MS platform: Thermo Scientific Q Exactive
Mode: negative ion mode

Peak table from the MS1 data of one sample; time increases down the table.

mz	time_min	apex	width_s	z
352.946	12.68	3.8e4	46	-
280.957	12.68	3.8e4	41	-
272.922	12.68	3.4e4	41	-
286.974	12.71	7.3e4	47	-
206.950	12.71	4.1e4	44	-
181.010	12.73	3.5e5	60	-
246.981	12.73	1.4e5	54	-
130.135	12.73	7.7e4	13	-
204.913	12.73	5.0e4	40	-
159.015	12.73	3.7e4	65	-
220.945	12.73	3.5e4	47	-
162.960	12.76	2.7e5	49	-
204.971	12.76	2.6e5	49	-
100.986	12.76	9.7e4	63	-
143.991	12.76	8.4e4	52	-
310.935	12.76	4.8e4	43	-
173.958	12.76	4.5e4	63	-
154.947	12.78	3.0e5	69	-
223.020	12.83	1.1e5	77	-
95.010	12.83	4.9e4	12	-
256.996	12.83	3.4e4	53	-
285.990	12.88	4.5e4	9	-
186.021	12.88	4.0e4	12	-
118.010	12.90	2.7e5	7	-
246.042	12.90	8.9e4	14	-
140.963	12.90	8.6e4	13	-
130.040	12.90	7.9e4	7	-
272.108	12.93	1.5e5	11	-
88.040	12.93	1.3e5	162	-
245.997	12.93	1.3e5	14	-
180.051	12.93	1.0e5	11	-
174.008	12.93	6.2e4	14	-
140.033	12.93	5.5e4	14	-
262.029	12.93	5.2e4	14	-
327.061	12.93	3.6e4	10	-
234.976	12.95	1.6e5	115	-
305.079	12.95	1.1e5	11	-
141.070	12.95	9.9e4	11	-
130.134	12.95	8.7e4	14	-
116.112	12.95	6.3e4	19	-
216.019	12.95	5.0e4	23	-
304.039	12.95	4.3e4	14	-
249.016	12.95	4.0e4	13	-
309.068	12.95	4.0e4	7	-
232.925	12.95	3.7e4	25	-
106.041	12.98	2.0e5	6	-
202.033	12.98	1.7e5	14	-
102.056	12.98	1.3e5	13	-
168.028	12.98	7.6e4	10	-
282.057	12.98	6.7e4	14	-
176.010	12.98	5.2e4	10	-
158.043	13.00	3.0e5	14	-
222.036	13.00	2.4e5	14	-
196.994	13.00	1.4e5	70	-
303.055	13.00	1.1e5	11	-
293.029	13.00	7.3e4	14	-
165.042	13.00	6.4e4	7	-
334.064	13.00	5.9e4	10	-
422.114	13.00	5.9e4	10	-
89.926	13.00	5.6e4	34	-
353.050	13.00	4.9e4	13	-
175.061	13.00	4.8e4	14	-
296.009	13.00	4.7e4	23	-
235.987	13.00	3.6e4	16	-
292.016	13.02	2.9e5	11	-
123.902	13.02	2.8e5	36	-
281.073	13.02	2.2e5	11	1
294.013	13.02	1.4e5	17	-
125.900	13.02	1.3e5	34	-
462.115	13.02	1.2e5	6	-
125.899	13.02	9.9e4	31	-
233.992	13.02	9.4e4	21	-
197.568	13.02	7.4e4	7	-
400.132	13.02	6.5e4	10	-
303.131	13.02	6.5e4	11	-
341.094	13.02	5.7e4	10	-
363.077	13.02	4.5e4	11	-
100.040	13.02	3.8e4	14	-
218.006	13.05	6.9e4	65	-
127.897	13.05	4.6e4	26	-
145.087	13.05	3.3e4	172	-
217.976	13.07	1.4e5	9	-
242.098	13.07	9.7e4	26	-
147.030	13.07	9.7e4	39	-
155.976	13.07	9.2e4	4	-
173.986	13.07	9.0e4	9	-
237.109	13.07	6.9e4	6	-
116.921	13.07	6.6e4	7	-
132.923	13.07	4.9e4	10	-
300.002	13.07	4.2e4	13	-
283.044	13.09	2.3e5	10	-
138.971	13.09	1.1e5	13	-
130.040	13.09	9.3e4	51	-
96.969	13.09	7.7e4	38	-
79.957	13.12	3.5e5	8	-
314.877	13.12	2.4e5	7	-
95.952	13.12	8.4e4	11	-
116.032	13.12	6.7e4	31	-
434.826	13.12	6.4e4	6	-
178.951	13.12	5.4e4	8	-
